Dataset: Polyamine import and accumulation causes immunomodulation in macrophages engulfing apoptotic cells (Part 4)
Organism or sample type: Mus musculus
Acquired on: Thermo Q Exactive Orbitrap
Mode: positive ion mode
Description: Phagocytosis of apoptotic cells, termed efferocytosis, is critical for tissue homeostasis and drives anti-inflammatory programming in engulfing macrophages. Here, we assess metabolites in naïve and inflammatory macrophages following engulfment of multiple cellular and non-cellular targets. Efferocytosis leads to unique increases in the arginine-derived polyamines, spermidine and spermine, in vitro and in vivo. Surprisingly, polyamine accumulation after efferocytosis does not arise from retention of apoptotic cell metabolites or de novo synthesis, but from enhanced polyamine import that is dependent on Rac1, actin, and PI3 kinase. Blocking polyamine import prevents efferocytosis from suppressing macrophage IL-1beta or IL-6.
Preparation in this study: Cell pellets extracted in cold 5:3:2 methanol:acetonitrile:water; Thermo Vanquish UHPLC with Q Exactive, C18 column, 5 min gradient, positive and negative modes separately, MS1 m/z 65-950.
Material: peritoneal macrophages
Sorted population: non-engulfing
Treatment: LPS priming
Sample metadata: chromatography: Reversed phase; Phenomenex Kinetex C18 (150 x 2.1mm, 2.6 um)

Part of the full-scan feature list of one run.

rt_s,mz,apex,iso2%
240,68.992,1.5e5,-
240,314.928,1.3e5,-
240,397.792,1.3e5,-
240,167.990,1.2e5,-
240,139.086,1.1e5,-
241,182.977,9.1e5,-
241,112.520,7.9e5,-
241,118.028,1.9e5,-
241,88.509,1.4e6,-
241,154.984,1.1e6,-
241,199.000,3.0e5,-
241,417.845,2.1e5,-
241,129.524,1.5e5,-
241,165.994,1.3e5,-
241,326.919,1.2e6,-
241,234.956,9.5e5,-
241,182.977,8.6e5,-
241,327.917,6.1e5,-
241,359.817,5.3e5,-
241,405.823,4.9e5,-
241,355.875,4.2e5,-
241,400.844,4.1e5,-
241,333.929,2.5e5,-
241,201.999,2.2e5,-
241,213.946,2.0e5,-
241,345.846,1.7e5,-
241,311.933,1.3e5,-
241,169.990,2.0e5,-
242,89.003,1.7e5,-
242,149.082,1.3e5,-
242,407.823,2.2e5,-
242,390.836,2.0e5,-
242,209.042,1.3e5,-
243,188.511,2.5e5,-
243,184.485,2.0e5,-
243,130.050,1.3e5,-
243,88.510,1.2e6,-
243,300.920,4.7e5,-
243,184.989,3.1e5,-
243,218.033,1.6e5,-
243,152.081,1.5e5,-
244,272.901,1.7e5,-
244,158.993,1.6e5,-
244,89.071,1.5e5,-
244,141.952,1.5e5,-
244,69.994,1.4e5,-
244,141.066,1.3e5,-
244,327.880,1.3e5,-
244,212.011,1.3e6,-
244,211.003,2.3e5,-
244,114.020,1.8e5,-
244,172.152,1.2e5,-
244,201.990,6.3e5,-
244,225.986,3.1e5,-
244,116.036,1.5e5,-
244,112.956,1.4e5,-
244,317.888,1.3e5,-
244,438.833,1.1e5,-
244,126.066,1.0e5,-
245,123.049,6.6e5,-
245,210.488,2.3e5,-
245,288.890,2.1e5,-
245,199.997,2.0e5,-
245,298.941,1.5e5,-
245,117.028,5.8e5,-
245,220.935,2.3e5,-
245,322.882,1.5e5,-
245,95.044,1.3e5,-
245,217.954,1.3e5,-
246,182.977,7.3e5,-
246,294.862,6.8e5,-
246,112.520,5.4e5,-
246,138.480,4.2e5,-
246,197.000,3.7e5,-
246,296.859,2.8e5,-
246,170.980,2.4e5,-
246,110.029,2.1e5,-
246,168.993,1.6e5,-
246,318.791,1.5e5,-
246,299.912,1.1e6,-
246,332.885,1.4e5,-
246,108.056,1.3e5,-
246,253.026,1.2e5,-
246,153.011,8.2e5,-
246,258.885,3.1e5,-
246,170.469,2.2e5,-
246,124.039,2.0e5,-
246,267.042,1.7e5,-
246,134.117,1.4e5,-
247,168.484,9.1e5,-
247,143.039,4.0e5,-
247,102.128,2.5e5,-
247,214.003,2.4e5,-
247,156.976,2.2e5,-
247,236.938,2.1e5,-
247,435.813,1.6e5,-
247,137.987,1.2e6,-
247,90.507,8.9e5,-
247,147.970,5.9e5,-
247,306.891,2.1e5,-
